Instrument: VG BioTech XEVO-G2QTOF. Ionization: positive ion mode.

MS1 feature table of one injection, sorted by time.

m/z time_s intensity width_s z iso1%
163.039 504 3.5e2 1 - -
141.983 505 2.9e2 2 - -
186.979 505 3.2e2 1 - -
281.246 506 3.3e2 3 - -
158.961 506 4.6e2 11 - -
297.244 506 3.5e2 2 - -
227.200 507 2.8e2 0 - -
111.521 507 4.3e2 3 - -
90.506 507 5.3e2 1 - -
279.232 508 5.6e2 6 - -
139.987 508 5.2e2 8 - -
297.241 508 4.1e2 3 - -
186.980 508 2.9e2 2 - -
113.014 509 2.9e2 2 - -
111.522 509 4.5e2 2 - -
281.247 509 3.6e2 2 - -
188.956 510 3.0e2 2 - -
90.509 510 4.2e2 1 - -
279.231 511 4.8e2 3 1 23
281.248 512 3.7e2 2 - -
110.019 512 3.2e2 1 - -
142.123 513 2.9e2 2 - -
139.986 513 3.8e2 2 - -
297.240 514 3.5e2 2 - -
142.122 515 3.0e2 1 - -
141.985 515 2.9e2 1 - -
186.983 515 3.1e2 1 - -
110.020 515 3.2e2 1 - -
158.960 516 4.0e2 2 - -
186.980 516 3.1e2 2 - -
281.247 516 3.6e2 1 - -
112.520 516 2.9e2 2 - -
90.506 516 5.0e2 3 - -
110.019 517 4.3e2 0 - -
279.240 518 3.7e2 1 - -
279.233 518 4.2e2 1 - -
186.983 519 4.1e2 1 - -
113.017 519 3.3e2 9 - -
184.988 520 4.8e2 1 1 13
112.519 520 3.7e2 1 - -
141.984 520 2.8e2 1 - -
244.223 521 3.2e2 0 - -
297.244 521 2.9e2 1 - -
163.040 521 3.0e2 3 - -
279.237 521 4.3e2 0 - -
113.016 522 2.9e2 1 - -
244.228 522 6.4e2 3 - -
158.961 522 4.5e2 2 - -
279.233 522 3.7e2 1 - -
279.230 524 3.6e2 2 - -
110.020 524 3.3e2 4 - -
184.987 524 4.8e2 1 - -
113.017 525 4.0e2 1 - -
279.234 525 3.8e2 2 - -
415.270 526 3.6e2 2 - -
184.985 526 7.3e2 8 - -
281.247 526 2.9e2 1 - -
186.982 527 3.6e2 2 - -
141.984 527 3.1e2 4 - -
297.243 527 3.1e2 1 - -
111.522 528 6.1e2 1 - -
90.506 529 5.6e2 5 - -
279.231 529 3.6e2 5 - -
279.235 529 3.3e2 3 - -
163.041 529 3.9e2 3 - -
281.248 530 3.4e2 2 - -
186.983 532 3.3e2 3 - -
90.509 533 3.5e2 1 - -
163.038 534 3.4e2 1 - -
163.039 534 3.2e2 3 - -
281.248 534 3.0e2 2 - -
139.988 534 6.1e2 5 - -
297.239 534 3.2e2 1 - -
112.519 534 2.9e2 2 - -
279.232 534 4.2e2 4 - -
186.981 535 2.8e2 2 - -
142.123 536 3.1e2 3 - -
90.506 536 5.4e2 2 - -
186.984 536 3.0e2 1 - -
279.231 537 4.8e2 1 - -
184.984 537 6.8e2 1 - -
158.962 537 4.0e2 3 - -
112.518 537 3.0e2 2 - -
186.980 538 3.0e2 2 - -
279.229 538 3.4e2 0 - -
149.928 538 3.1e2 0 - -
279.236 538 3.6e2 1 1 22
158.958 539 3.7e2 2 - -
163.039 540 3.6e2 3 - -
279.233 542 4.2e2 3 - -
279.228 543 3.6e2 1 - -
111.521 544 5.5e2 1 - -
284.330 544 3.5e2 2 - -
110.020 545 3.4e2 0 - -
140.995 545 3.0e2 0 - -
142.122 545 3.5e2 1 - -
186.981 545 3.1e2 2 - -
142.122 546 3.0e2 0 - -
279.235 546 3.0e2 1 - -
158.959 546 2.8e2 1 - -
